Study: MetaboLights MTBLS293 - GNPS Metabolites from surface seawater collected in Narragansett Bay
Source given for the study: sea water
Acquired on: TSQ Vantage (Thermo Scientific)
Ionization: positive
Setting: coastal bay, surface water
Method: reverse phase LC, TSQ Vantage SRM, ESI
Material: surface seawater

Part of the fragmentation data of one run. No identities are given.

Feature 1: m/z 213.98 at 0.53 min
158.02 (999), 172.99 (557), 195.84 (353), 195.06 (311), 170.93 (253), 214.35 (204), 88.00 (185), 170.00 (149), 167.84 (139), 197.16 (131), 154.09 (105), 163.13 (104), 181.99 (93), 172.38 (87)

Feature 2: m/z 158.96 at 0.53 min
96.80 (999), 101.96 (475), 116.85 (256), 159.03 (216), 140.95 (200), 114.91 (200), 117.98 (192), 113.97 (168), 116.08 (136), 138.11 (118), 106.88 (92), 90.95 (83), 142.01 (73), 127.06 (67)

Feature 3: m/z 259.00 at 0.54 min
217.92 (999), 216.86 (183), 241.11 (182), 213.14 (131), 228.93 (122), 231.16 (94), 235.86 (72), 215.03 (31), 164.93 (27), 200.87 (26), 259.10 (24), 238.91 (22)

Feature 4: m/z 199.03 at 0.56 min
157.88 (999), 199.15 (940), 82.96 (639), 96.96 (533), 107.01 (416), 94.89 (327), 80.95 (316), 110.94 (293), 181.07 (271), 121.03 (262), 68.88 (250), 92.92 (238), 66.82 (169), 100.01 (164)

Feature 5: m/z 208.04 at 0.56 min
166.90 (999), 151.91 (342), 189.97 (317), 208.04 (260), 153.22 (197), 149.15 (183), 190.77 (135), 180.10 (110), 148.26 (97), 106.16 (94), 154.05 (90), 184.97 (79), 166.06 (68), 173.24 (66)

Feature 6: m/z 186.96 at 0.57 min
145.87 (999), 142.83 (405), 124.82 (352), 114.88 (341), 96.85 (168), 168.97 (159), 87.95 (101), 164.00 (59), 127.02 (42), 187.21 (39), 110.85 (38), 115.93 (38), 155.14 (36), 130.06 (35)

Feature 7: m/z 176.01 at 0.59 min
157.94 (999), 129.97 (229), 159.08 (178), 117.90 (142), 134.09 (121), 154.43 (106), 130.98 (91), 154.99 (86), 148.02 (78), 134.96 (63), 99.91 (62), 133.18 (54), 129.13 (44), 90.10 (40)

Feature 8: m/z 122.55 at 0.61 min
101.66 (999), 103.71 (158), 95.09 (58), 93.14 (50), 112.96 (42), 110.67 (28), 80.78 (27), 74.96 (24), 87.78 (20)

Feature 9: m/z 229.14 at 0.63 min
211.06 (999), 146.89 (369), 128.90 (215), 187.85 (155), 193.04 (104), 109.03 (55), 151.03 (54), 82.89 (50), 212.05 (46), 186.99 (40), 229.20 (36), 141.01 (36), 101.09 (36), 197.18 (35)

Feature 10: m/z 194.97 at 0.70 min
153.84 (999), 177.08 (158), 137.89 (117), 166.10 (112), 134.97 (95), 195.16 (90), 153.02 (84), 133.05 (55), 148.92 (44), 123.02 (40), 178.27 (38), 159.09 (31), 167.05 (29), 151.15 (26)

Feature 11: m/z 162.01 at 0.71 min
119.82 (999), 118.89 (442), 162.04 (172), 144.08 (105), 72.07 (96), 115.96 (78), 137.89 (77), 121.03 (49), 141.03 (41), 150.53 (30), 116.91 (29), 144.87 (22)

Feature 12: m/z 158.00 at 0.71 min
116.92 (999), 157.99 (400), 106.82 (308), 101.94 (168), 139.94 (45), 141.04 (22)

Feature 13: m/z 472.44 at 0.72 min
427.05 (999), 436.13 (263), 453.54 (219), 435.39 (154), 400.83 (57), 317.08 (43), 381.75 (43)

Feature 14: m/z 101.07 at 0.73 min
59.84 (999), 82.92 (451), 58.89 (366), 73.99 (126), 57.96 (91), 72.93 (67), 84.06 (39), 85.11 (31), 100.84 (30), 86.08 (27), 68.02 (25)

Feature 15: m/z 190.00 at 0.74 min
148.80 (999), 173.07 (324), 190.15 (185), 169.10 (145), 145.92 (143), 145.01 (131), 171.94 (111), 177.54 (102), 148.04 (97), 128.84 (85), 161.30 (78), 170.85 (72), 166.57 (64), 144.06 (61)

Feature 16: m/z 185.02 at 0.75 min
143.93 (999), 140.98 (482), 167.07 (418), 168.25 (128), 149.07 (105), 122.91 (75), 113.03 (68), 164.26 (53), 121.12 (53), 110.89 (52), 164.84 (42), 139.20 (38), 102.10 (38), 109.00 (29)

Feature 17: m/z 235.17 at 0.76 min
179.04 (999), 193.88 (529), 193.00 (152), 217.04 (77), 235.20 (77), 189.07 (63), 206.92 (53), 73.08 (35), 122.96 (34), 191.00 (26), 218.05 (25)

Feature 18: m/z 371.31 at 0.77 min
258.96 (999), 128.96 (388), 241.12 (369), 146.95 (318), 111.09 (136), 312.23 (116), 329.37 (70), 334.90 (66), 330.47 (40), 236.53 (40), 132.90 (39), 282.25 (37), 318.15 (35), 354.83 (32)

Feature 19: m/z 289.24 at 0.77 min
247.86 (999), 270.89 (398), 242.98 (261), 220.79 (213), 144.85 (147), 262.13 (139), 289.17 (114), 158.88 (103), 156.04 (90), 213.09 (68), 272.33 (66), 146.06 (64), 264.67 (62), 247.13 (53)

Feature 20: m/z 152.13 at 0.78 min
135.06 (999), 133.93 (952), 152.04 (910), 107.79 (568), 131.46 (334), 111.00 (268), 124.01 (267), 89.95 (249), 109.87 (200), 108.95 (188), 125.05 (148), 140.31 (140), 143.10 (122), 130.77 (112)

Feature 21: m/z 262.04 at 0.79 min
221.03 (999), 220.04 (293), 262.15 (236), 243.73 (220), 238.89 (219), 233.13 (209), 215.97 (155), 217.92 (132), 242.93 (108), 245.19 (88), 219.22 (62), 105.04 (53), 217.16 (52), 234.05 (48)

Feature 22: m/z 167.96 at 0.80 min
149.82 (999), 126.86 (418), 168.08 (252), 110.96 (248), 150.97 (247), 125.95 (207), 112.09 (150), 147.15 (109), 141.20 (82), 149.00 (76), 139.97 (67), 83.96 (32), 124.91 (23), 122.01 (20)

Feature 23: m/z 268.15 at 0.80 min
223.00 (999), 226.89 (455), 222.18 (215), 249.96 (114), 136.06 (90), 251.19 (77), 244.88 (75), 223.85 (61), 211.98 (54), 208.64 (48), 194.17 (42), 186.12 (37), 241.29 (33), 240.28 (33)

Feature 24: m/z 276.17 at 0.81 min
234.87 (999), 233.91 (166), 258.26 (160), 231.12 (128), 232.74 (63), 276.33 (62), 235.44 (41), 90.91 (36), 257.58 (28), 252.73 (27), 220.29 (21), 197.11 (20)

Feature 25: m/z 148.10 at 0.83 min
129.95 (999), 105.14 (449), 137.10 (263), 88.07 (234), 147.75 (224), 72.00 (201), 130.91 (188), 120.13 (134), 104.18 (113), 88.81 (84), 121.28 (84), 102.95 (70), 148.28 (69), 113.94 (55)

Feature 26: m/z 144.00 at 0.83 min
125.88 (999), 127.05 (380), 144.06 (351), 58.95 (178), 101.95 (176), 88.10 (170), 101.00 (126), 100.00 (102), 98.05 (101), 103.00 (75), 116.02 (53), 117.00 (53), 83.95 (51), 99.00 (50)

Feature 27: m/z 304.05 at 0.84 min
262.95 (999), 280.77 (434), 258.02 (90), 179.96 (88), 291.68 (85), 232.98 (74), 234.00 (63), 285.95 (61), 220.15 (53), 245.29 (51), 230.75 (45), 281.70 (37), 287.36 (31), 217.46 (28)

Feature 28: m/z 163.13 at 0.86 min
120.89 (999), 121.99 (745), 106.94 (594), 144.90 (427), 163.02 (410), 90.88 (398), 117.04 (295), 135.10 (165), 72.87 (145), 88.99 (110), 136.09 (107), 139.91 (106), 146.20 (97), 119.16 (66)

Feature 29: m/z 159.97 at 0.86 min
141.92 (999), 118.98 (310), 139.10 (202), 115.77 (171), 159.93 (159), 143.16 (127), 145.54 (118), 97.87 (99), 87.81 (93), 99.88 (79), 99.00 (59), 114.05 (55), 104.09 (54), 102.07 (50)

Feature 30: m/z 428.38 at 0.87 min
269.99 (999), 386.77 (534), 287.79 (514), 287.14 (424), 269.12 (321), 410.93 (259), 365.08 (222), 128.91 (204), 260.80 (188), 409.48 (159), 428.75 (151), 301.24 (150), 336.15 (146), 382.84 (145)

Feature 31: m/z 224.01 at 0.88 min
182.93 (999), 177.97 (772), 177.04 (543), 165.02 (284), 205.06 (122), 224.06 (100), 207.06 (91), 179.17 (73), 208.18 (69), 200.96 (58), 121.16 (54), 156.06 (48), 136.91 (42), 206.28 (41)

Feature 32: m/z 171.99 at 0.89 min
88.95 (999), 125.84 (558), 71.85 (128), 172.12 (119), 130.76 (111), 154.91 (99), 89.90 (93), 153.95 (84), 116.00 (46), 144.01 (44), 129.95 (43), 145.20 (22)

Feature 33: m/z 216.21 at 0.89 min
175.02 (999), 198.09 (691), 216.03 (410), 199.06 (265), 169.81 (221), 171.24 (168), 173.93 (144), 155.85 (87), 144.03 (84), 172.15 (81), 162.15 (80), 159.20 (59), 86.00 (54), 139.01 (51)

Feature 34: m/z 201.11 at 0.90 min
182.97 (999), 159.90 (707), 128.98 (554), 158.89 (222), 201.04 (205), 155.06 (154), 111.04 (119), 173.01 (100), 113.91 (83), 156.10 (70), 169.13 (64), 140.51 (57), 184.04 (51), 95.06 (50)

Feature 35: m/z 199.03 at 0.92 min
199.11 (999), 157.94 (928), 96.99 (638), 82.92 (492), 120.91 (413), 80.95 (394), 181.13 (295), 99.96 (291), 106.92 (279), 68.86 (274), 94.98 (273), 111.09 (258), 92.99 (248), 114.05 (222)

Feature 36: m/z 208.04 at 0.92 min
166.92 (999), 190.06 (339), 149.11 (300), 184.96 (262), 190.68 (231), 165.12 (230), 208.18 (227), 163.00 (218), 162.07 (200), 191.20 (103), 180.23 (101), 148.09 (94), 188.96 (91), 152.07 (84)

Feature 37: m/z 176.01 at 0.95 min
157.99 (999), 155.48 (256), 129.90 (224), 163.68 (213), 154.89 (194), 134.03 (181), 131.08 (135), 159.05 (134), 132.00 (126), 147.87 (109), 134.91 (90), 164.61 (76), 117.97 (70), 120.10 (43)

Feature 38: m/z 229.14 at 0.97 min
211.04 (999), 146.88 (404), 128.84 (319), 187.88 (260), 193.13 (145), 186.97 (127), 229.04 (98), 212.15 (73), 123.12 (60), 150.83 (57), 182.95 (46), 110.92 (44), 200.90 (38), 90.88 (34)

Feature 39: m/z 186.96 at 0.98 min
145.81 (999), 142.87 (418), 114.77 (385), 124.90 (345), 96.88 (184), 87.78 (182), 169.12 (179), 130.14 (67), 163.80 (60), 166.50 (48), 169.96 (41), 187.10 (40), 131.10 (34), 155.03 (34)

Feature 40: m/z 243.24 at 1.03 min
198.19 (999), 225.18 (147), 201.88 (103), 243.04 (22), 197.66 (20)

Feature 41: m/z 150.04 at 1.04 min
129.45 (999), 138.26 (269), 131.90 (265), 105.83 (118), 128.95 (66), 149.90 (64), 87.98 (45), 133.00 (42), 121.92 (36), 103.96 (21)

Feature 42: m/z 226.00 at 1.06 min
184.88 (999), 207.87 (705), 226.11 (318), 202.97 (78), 205.58 (63), 100.09 (45), 155.10 (43), 168.97 (42), 144.10 (42), 147.02 (40), 180.03 (38), 198.36 (38), 148.15 (36), 133.28 (36)

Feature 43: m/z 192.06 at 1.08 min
150.87 (999), 149.80 (410), 173.95 (373), 171.27 (233), 118.85 (191), 145.93 (182), 163.98 (169), 172.00 (165), 165.16 (128), 192.19 (128), 180.68 (98), 145.05 (81), 149.01 (74), 178.03 (69)

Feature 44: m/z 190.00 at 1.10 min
149.00 (999), 168.94 (622), 169.49 (578), 172.76 (420), 157.97 (314), 189.94 (300), 178.25 (276), 171.98 (261), 167.03 (233), 177.61 (232), 143.85 (193), 144.93 (137), 145.92 (96), 180.44 (83)

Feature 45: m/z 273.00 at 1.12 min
231.92 (999), 249.80 (212), 254.87 (196), 228.93 (106), 230.81 (101), 272.79 (79), 261.31 (74), 252.18 (34), 270.63 (33), 245.07 (30), 161.19 (26), 244.52 (21)

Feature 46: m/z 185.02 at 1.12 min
143.89 (999), 163.95 (498), 140.93 (297), 172.83 (186), 166.90 (106), 138.97 (69), 164.56 (67), 142.93 (49), 175.44 (29), 157.00 (28), 168.11 (22), 182.25 (21), 161.74 (21), 184.92 (20)

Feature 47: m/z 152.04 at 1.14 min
110.90 (999), 130.91 (177), 109.87 (139), 128.86 (55), 130.31 (49), 139.81 (37)

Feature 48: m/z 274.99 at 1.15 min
233.90 (999), 232.90 (336), 251.86 (294), 228.97 (185), 230.92 (180), 274.95 (136), 250.93 (133), 256.98 (126), 262.87 (110), 247.06 (94), 245.07 (90), 254.05 (78), 261.93 (71), 246.05 (59)

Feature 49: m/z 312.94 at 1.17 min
271.67 (999), 284.83 (556), 182.85 (470), 268.78 (456), 266.88 (291), 312.95 (141), 238.86 (139), 294.93 (126), 198.86 (109), 303.86 (65), 293.07 (52), 204.79 (41), 285.82 (37), 270.86 (34)

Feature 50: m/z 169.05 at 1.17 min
127.91 (999), 169.07 (309), 148.08 (161), 124.98 (125), 127.01 (98), 150.99 (96), 111.04 (94), 148.92 (57), 159.82 (57), 145.88 (57), 154.29 (45), 151.87 (35), 157.68 (30), 123.24 (24)

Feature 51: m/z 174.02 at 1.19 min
132.85 (999), 131.91 (302), 173.96 (171), 152.85 (100), 127.78 (97), 164.78 (81), 153.45 (79), 156.01 (43), 157.05 (40), 129.90 (39), 150.94 (24), 165.42 (21)

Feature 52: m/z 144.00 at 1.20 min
84.82 (999), 144.10 (813), 103.01 (538), 97.89 (504), 102.05 (410), 129.38 (360), 122.97 (293), 109.94 (245), 125.97 (228), 138.64 (195), 118.38 (162), 130.05 (159), 132.91 (142), 115.96 (131)

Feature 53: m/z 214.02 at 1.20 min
170.88 (999), 172.90 (356), 186.88 (324), 167.80 (186), 157.94 (127), 140.85 (123), 192.93 (78), 202.59 (62), 196.10 (58), 166.74 (52), 193.48 (40), 201.70 (39), 169.84 (32), 158.96 (31)

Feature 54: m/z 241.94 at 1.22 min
200.86 (999), 223.91 (954), 223.33 (278), 241.94 (99), 218.55 (83), 220.83 (65), 200.00 (61), 198.05 (44), 182.88 (43), 230.59 (42), 195.94 (37), 181.16 (24), 231.39 (23), 121.12 (20)

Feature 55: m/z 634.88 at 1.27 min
498.75 (999), 566.66 (450), 430.77 (306), 362.74 (120), 226.86 (27)

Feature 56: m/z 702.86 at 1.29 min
566.65 (999), 430.81 (484), 634.66 (369), 498.72 (137), 362.77 (42)

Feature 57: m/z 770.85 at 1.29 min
634.64 (999), 702.52 (793), 566.67 (315), 498.76 (274), 430.81 (158), 362.75 (50)

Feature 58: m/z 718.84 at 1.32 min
582.61 (999), 446.71 (417), 650.58 (323), 514.71 (136), 634.62 (54), 566.66 (51), 430.80 (40), 378.72 (35), 498.87 (24)

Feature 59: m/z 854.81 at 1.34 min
718.51 (999), 786.57 (428), 582.61 (355), 650.56 (210), 854.51 (146), 446.75 (139), 702.59 (80), 514.65 (69), 770.56 (64), 634.64 (51), 566.88 (40), 430.86 (28)

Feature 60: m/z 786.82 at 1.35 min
650.62 (999), 718.54 (701), 514.61 (314), 582.60 (271), 446.77 (117), 702.60 (103), 634.69 (51), 378.73 (49), 566.68 (43), 498.78 (30), 430.85 (21)

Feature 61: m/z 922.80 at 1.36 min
786.52 (999), 922.45 (695), 650.59 (515), 718.52 (478), 854.52 (280), 702.50 (141), 582.70 (122), 770.52 (113), 514.65 (106), 838.60 (89), 446.72 (86), 634.72 (85), 566.63 (71), 888.59 (46)

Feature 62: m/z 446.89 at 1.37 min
378.70 (999), 310.77 (292), 242.85 (156), 362.82 (71)

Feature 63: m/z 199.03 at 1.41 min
157.94 (999), 199.08 (167), 82.90 (108), 96.97 (95), 106.99 (77), 120.99 (62), 80.87 (60), 68.95 (55), 93.07 (46), 110.91 (45), 94.99 (42), 114.02 (37), 100.02 (34), 128.05 (29)

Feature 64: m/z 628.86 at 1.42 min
492.72 (999), 560.72 (426), 424.74 (332), 356.90 (41), 288.91 (39), 582.56 (37), 560.04 (27), 446.74 (26)

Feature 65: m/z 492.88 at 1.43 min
424.77 (999), 356.88 (339), 288.94 (301), 447.05 (71), 474.84 (38), 492.68 (20)

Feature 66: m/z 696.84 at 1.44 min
560.66 (999), 628.61 (650), 424.75 (428), 492.92 (368), 650.79 (129), 492.35 (78), 696.68 (64), 678.64 (58), 550.17 (56), 482.98 (46), 679.31 (38), 568.76 (36), 463.17 (29), 289.11 (28)

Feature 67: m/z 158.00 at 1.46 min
116.88 (999), 106.91 (277), 157.94 (196)

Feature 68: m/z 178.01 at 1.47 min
157.94 (999), 87.90 (879), 131.93 (306), 150.01 (301), 63.86 (242), 116.02 (225), 159.98 (204), 161.09 (88), 163.13 (86), 120.04 (82), 178.12 (80), 62.93 (57), 157.15 (57), 137.10 (44)

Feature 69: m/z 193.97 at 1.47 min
152.85 (999), 175.09 (120), 176.05 (108), 194.22 (67), 135.00 (67), 157.09 (25), 165.98 (25), 170.84 (23)

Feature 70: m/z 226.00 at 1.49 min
207.96 (999), 185.03 (154), 226.18 (103), 208.94 (40), 205.64 (34), 170.09 (31), 166.00 (26), 134.22 (26)

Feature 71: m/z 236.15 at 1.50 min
236.11 (999), 194.85 (984), 144.04 (556), 99.87 (282), 159.12 (140), 178.18 (120), 128.91 (111), 217.98 (108), 180.02 (81), 218.98 (61), 141.06 (52), 84.92 (47), 199.93 (41), 86.89 (40)

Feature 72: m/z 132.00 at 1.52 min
113.92 (999), 85.96 (666), 114.93 (461), 89.88 (426), 90.85 (376), 103.88 (353), 111.01 (320), 89.02 (292), 87.93 (231), 132.09 (147), 86.99 (142), 119.95 (109), 74.98 (72), 111.55 (63)

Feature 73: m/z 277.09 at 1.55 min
258.92 (999), 235.20 (917), 230.89 (882), 235.91 (312), 248.99 (245), 185.01 (221), 277.27 (132), 259.70 (125), 213.71 (125), 114.96 (104), 159.27 (93), 208.95 (90), 260.56 (70), 267.40 (56)

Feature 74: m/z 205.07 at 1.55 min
186.96 (999), 205.10 (229), 90.94 (120), 161.09 (89), 84.96 (87), 149.00 (85), 163.01 (84), 145.05 (79), 158.92 (75), 188.10 (67), 196.16 (53), 148.07 (49), 181.93 (45), 192.98 (44)

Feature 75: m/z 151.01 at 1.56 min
130.26 (999), 109.90 (943), 132.99 (211), 88.91 (181), 139.06 (165), 127.92 (59), 123.09 (54), 106.84 (40), 108.93 (40), 151.03 (38), 110.94 (30), 82.98 (25)

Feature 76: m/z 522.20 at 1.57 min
486.64 (999), 504.85 (564), 325.03 (514), 521.84 (171), 324.41 (133), 503.95 (126), 342.87 (77), 485.38 (50), 362.12 (49), 425.74 (41), 485.91 (38), 450.86 (27), 282.03 (21)

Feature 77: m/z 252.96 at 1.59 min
234.89 (999), 103.97 (690), 197.08 (171), 132.03 (149), 206.98 (76), 211.82 (74), 187.03 (68), 217.23 (43), 235.60 (40), 104.92 (40), 243.37 (39), 200.89 (33), 158.89 (31), 171.07 (31)

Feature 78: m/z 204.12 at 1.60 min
84.91 (999), 144.93 (895), 59.89 (125), 144.11 (76), 204.19 (34), 186.16 (31), 157.95 (21)

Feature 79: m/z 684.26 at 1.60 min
666.11 (999), 630.56 (823), 648.21 (682), 612.78 (654), 638.07 (401), 486.81 (358), 666.88 (288), 596.30 (241), 649.03 (225), 603.14 (217), 631.59 (167), 324.90 (159), 605.26 (141), 627.74 (132)

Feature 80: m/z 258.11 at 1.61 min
103.97 (999), 239.96 (296), 126.09 (178), 216.89 (158), 257.90 (66), 234.95 (40), 240.77 (32), 211.99 (27), 245.83 (27), 241.40 (20)

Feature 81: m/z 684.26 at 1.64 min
667.76 (999), 487.94 (499), 325.30 (452), 666.77 (398), 613.43 (386), 649.64 (361), 325.90 (300), 450.66 (222), 550.04 (214), 631.60 (202), 638.81 (175), 341.32 (173), 356.31 (151), 605.37 (133)

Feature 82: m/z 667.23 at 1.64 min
613.63 (999), 648.88 (670), 631.11 (338), 620.92 (299), 556.21 (248), 571.81 (241), 632.59 (240), 640.52 (220), 649.67 (188), 664.99 (143), 603.04 (121), 621.63 (86), 606.64 (65), 614.83 (44)

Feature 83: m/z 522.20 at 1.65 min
487.88 (999), 505.74 (485), 325.88 (403), 325.15 (249), 514.88 (239), 473.88 (185), 504.88 (148), 487.09 (112), 351.91 (85), 409.09 (53), 375.23 (52), 427.26 (51), 431.16 (51), 477.24 (45)

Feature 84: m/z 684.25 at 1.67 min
488.66 (999), 668.55 (942), 677.17 (799), 353.18 (779), 525.01 (616), 647.32 (614), 324.99 (572), 637.57 (451), 667.22 (345), 669.35 (323), 574.73 (293), 649.74 (253), 325.71 (251), 632.58 (238)

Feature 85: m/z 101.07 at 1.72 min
59.87 (999), 82.99 (946), 58.90 (408), 80.83 (36), 54.86 (36), 56.89 (21)

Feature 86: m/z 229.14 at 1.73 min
210.98 (999), 146.95 (549), 128.93 (338), 193.04 (141), 141.03 (79), 229.15 (57), 173.02 (49), 188.12 (47), 83.01 (45), 168.98 (38), 150.64 (34), 154.91 (34), 196.99 (31), 71.06 (31)

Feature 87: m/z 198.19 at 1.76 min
157.93 (999), 181.13 (957), 110.91 (376), 98.08 (328), 96.93 (206), 107.93 (193), 83.96 (191), 163.10 (179), 82.92 (175), 81.97 (171), 96.06 (162), 100.12 (136), 121.03 (135), 68.91 (133)

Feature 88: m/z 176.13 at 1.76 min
144.09 (999), 99.93 (698), 116.94 (438), 59.86 (404), 176.04 (279), 157.99 (244), 84.85 (228), 57.92 (105), 134.84 (101), 130.03 (51), 159.08 (48), 118.16 (36), 72.85 (32), 131.01 (31)

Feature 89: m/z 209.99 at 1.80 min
168.98 (999), 210.03 (618), 193.11 (541), 154.15 (411), 194.11 (383), 165.11 (275), 121.17 (218), 129.98 (205), 191.91 (203), 173.32 (195), 173.83 (193), 191.13 (175), 181.14 (164), 147.12 (149)

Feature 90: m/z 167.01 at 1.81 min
125.87 (999), 148.94 (264), 167.06 (231), 110.96 (160), 149.85 (31), 121.08 (28)

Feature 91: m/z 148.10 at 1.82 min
129.86 (999), 119.93 (561), 148.00 (366), 103.89 (196), 72.83 (159), 105.95 (152), 102.05 (106), 58.09 (74), 87.79 (59), 76.11 (45), 111.69 (44), 68.78 (33), 73.86 (32)
